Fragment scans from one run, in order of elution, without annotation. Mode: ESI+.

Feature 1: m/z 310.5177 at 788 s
mz        INTENSITY
109.135   11
111.146   10
121.117   11
123.078   9
135.147   12
149.092   15
163.139   14
177.145   8
209.223   8
226.192   7
275.214   100
276.263   17
293.253   100
294.201   18

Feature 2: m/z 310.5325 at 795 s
mz        INTENSITY
109.129   12
111.081   9
135.087   13
149.071   17
163.093   18
177.060   14
191.188   11
198.173   8
205.139   11
219.222   10
275.229   100
276.208   17
293.276   89
294.215   14

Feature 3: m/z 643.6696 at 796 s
mz        INTENSITY
283.221   14
284.207   19
305.169   12
339.237   27
361.267   87
401.259   100
402.220   31
503.220   41
606.301   12
607.371   20
625.305   25
626.293   17
627.310   15
633.762   12

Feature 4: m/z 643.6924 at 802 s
mz        INTENSITY
305.205   9
339.262   17
361.289   18
383.197   9
401.243   10
443.184   6
465.250   11
503.238   19
606.269   18
607.321   18
612.253   9
624.300   100
625.248   61
626.241   8

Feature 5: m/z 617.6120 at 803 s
mz        INTENSITY
259.078   26
318.248   32
322.179   23
334.239   52
335.176   25
336.223   64
361.251   79
382.163   38
421.262   20
572.240   22
597.446   24
600.315   100
601.306   73
615.447   60

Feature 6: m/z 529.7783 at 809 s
mz        INTENSITY
259.053   42
271.122   41
288.011   60
332.211   86
335.316   61
341.317   44
342.149   75
360.201   99
361.189   43
469.303   54
486.471   45
493.333   100
498.123   74
510.274   52

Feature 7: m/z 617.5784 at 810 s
mz        INTENSITY
318.195   88
319.209   56
320.206   25
334.202   100
335.139   36
336.151   79
361.194   52
533.357   25
585.240   29
597.278   28
598.415   38
600.340   42
613.289   45
615.425   33

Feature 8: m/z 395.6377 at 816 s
mz        INTENSITY
241.135   11
251.168   34
253.183   9
269.160   36
283.180   12
293.177   40
294.127   9
307.163   24
311.179   92
312.193   22
325.218   18
335.246   9
377.296   100
378.305   23

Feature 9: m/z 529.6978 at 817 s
mz        INTENSITY
259.187   20
342.139   29
398.180   25
483.207   100
484.191   29
485.206   20
492.223   20
493.314   55
494.248   23
496.258   47
510.270   67
511.165   46
512.213   49
513.266   34

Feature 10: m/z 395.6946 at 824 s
mz        INTENSITY
241.166   12
251.155   26
253.198   11
269.222   32
270.253   9
271.184   12
293.183   24
297.204   10
307.157   14
311.162   83
312.180   18
325.239   15
377.294   100
378.288   20

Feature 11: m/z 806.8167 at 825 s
mz        INTENSITY
266.060   11
267.082   3
284.077   4
384.150   84
385.177   21
386.156   6
402.162   7
545.194   35
546.257   11
547.275   3
645.243   100
646.273   35
647.148   5

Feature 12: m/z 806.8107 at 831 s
mz        INTENSITY
266.103   11
284.101   6
384.143   78
385.149   17
386.191   3
402.142   6
545.207   37
546.221   10
645.245   100
646.215   27
647.228   6

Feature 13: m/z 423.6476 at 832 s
mz        INTENSITY
253.212   6
267.196   7
269.201   15
270.251   6
297.218   96
298.213   21
309.219   73
310.295   16
311.229   87
312.217   16
325.202   37
326.235   9
405.323   100
406.333   26

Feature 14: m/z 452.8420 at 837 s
mz        INTENSITY
172.168   6
184.168   8
310.338   12
312.339   100
313.336   27

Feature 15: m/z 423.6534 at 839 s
mz        INTENSITY
239.189   9
267.113   15
269.208   15
281.164   8
297.180   80
298.133   17
309.213   69
310.223   24
311.217   68
325.183   26
335.124   13
401.243   9
405.326   100
406.358   20

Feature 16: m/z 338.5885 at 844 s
mz        INTENSITY
111.126   6
125.079   6
135.143   11
149.103   6
163.198   9
170.174   6
177.166   7
191.125   6
247.239   5
268.228   7
303.259   100
304.271   22
321.288   78
322.303   20

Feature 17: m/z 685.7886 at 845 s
mz        INTENSITY
353.299   42
379.929   36
405.202   29
410.127   100
565.962   30
585.338   35
612.461   45
617.603   54
618.504   44
640.362   30
641.241   34
651.211   39
666.643   30
683.482   40

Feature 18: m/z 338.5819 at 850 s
mz        INTENSITY
109.120   8
121.144   7
125.156   7
135.122   10
149.112   11
163.165   7
177.135   8
198.193   7
205.189   7
254.220   11
303.309   87
304.290   24
321.295   100
322.293   24

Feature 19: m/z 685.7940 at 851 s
mz        INTENSITY
409.022   48
455.178   76
486.084   57
589.178   45
607.459   46
617.468   45
618.497   63
666.319   51
668.405   100
669.331   72
671.959   76
676.616   72
681.147   79
681.495   54

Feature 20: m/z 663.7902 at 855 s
mz        INTENSITY
495.278   32
496.272   19
497.310   3
551.318   93
552.269   39
553.263   7
607.304   100
608.310   30
609.224   4

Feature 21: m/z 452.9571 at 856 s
mz        INTENSITY
172.221   6
310.358   13
312.341   100

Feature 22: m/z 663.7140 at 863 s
mz        INTENSITY
336.118   3
495.230   25
496.277   17
549.337   4
551.275   73
552.243   28
553.239   5
593.384   10
607.323   100
608.269   33

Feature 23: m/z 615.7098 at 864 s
mz        INTENSITY
195.099   28
202.028   75
203.047   11
317.111   4
318.243   18
335.205   100
336.177   20
484.401   5
557.403   9
579.368   4
596.475   18
597.357   11
598.163   4
613.401   6

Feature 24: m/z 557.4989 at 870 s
mz        INTENSITY
288.999   63
300.194   38
305.054   39
359.430   61
368.366   38
404.067   48
498.397   46
507.303   44
515.349   36
538.235   39
538.427   47
539.402   61
540.394   48
555.193   100

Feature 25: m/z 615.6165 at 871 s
mz        INTENSITY
195.035   22
202.015   26
313.172   20
318.193   100
319.216   38
335.153   79
336.176   24
371.108   21
372.193   22
595.963   17
596.417   21
597.361   20
599.517   17
613.320   13

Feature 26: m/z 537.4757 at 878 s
mz        INTENSITY
195.059   3
197.074   17
213.056   8
255.093   100
256.140   12

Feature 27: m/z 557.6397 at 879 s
mz        INTENSITY
276.238   48
291.195   33
371.170   75
372.154   41
404.178   90
431.224   74
513.446   54
520.385   40
521.351   48
523.404   44
538.268   100
539.252   65
540.348   70
541.360   39

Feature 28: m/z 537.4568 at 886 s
mz        INTENSITY
195.095   11
197.087   18
255.093   100
256.114   13
284.293   6
296.302   11
401.283   16
402.205   6
441.130   5
477.437   4
479.397   5
497.177   36
518.511   9
520.334   5

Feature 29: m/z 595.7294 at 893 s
mz        INTENSITY
213.125   4
255.109   30
256.121   5
271.121   19
313.160   100
314.140   14
576.276   3

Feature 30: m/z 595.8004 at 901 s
mz        INTENSITY
255.116   31
256.105   3
271.136   18
272.159   5
313.155   100
314.140   18
315.152   4
537.330   4
576.549   6
577.301   4

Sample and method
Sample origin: Fungi
Acquired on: amaZon X
Preparation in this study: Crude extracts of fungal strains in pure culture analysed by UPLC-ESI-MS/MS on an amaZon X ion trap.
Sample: method: UPLC-ESI-MS/MS, amaZon X; setting: root endosphere isolate; material: crude extract of pure fungal culture
Study: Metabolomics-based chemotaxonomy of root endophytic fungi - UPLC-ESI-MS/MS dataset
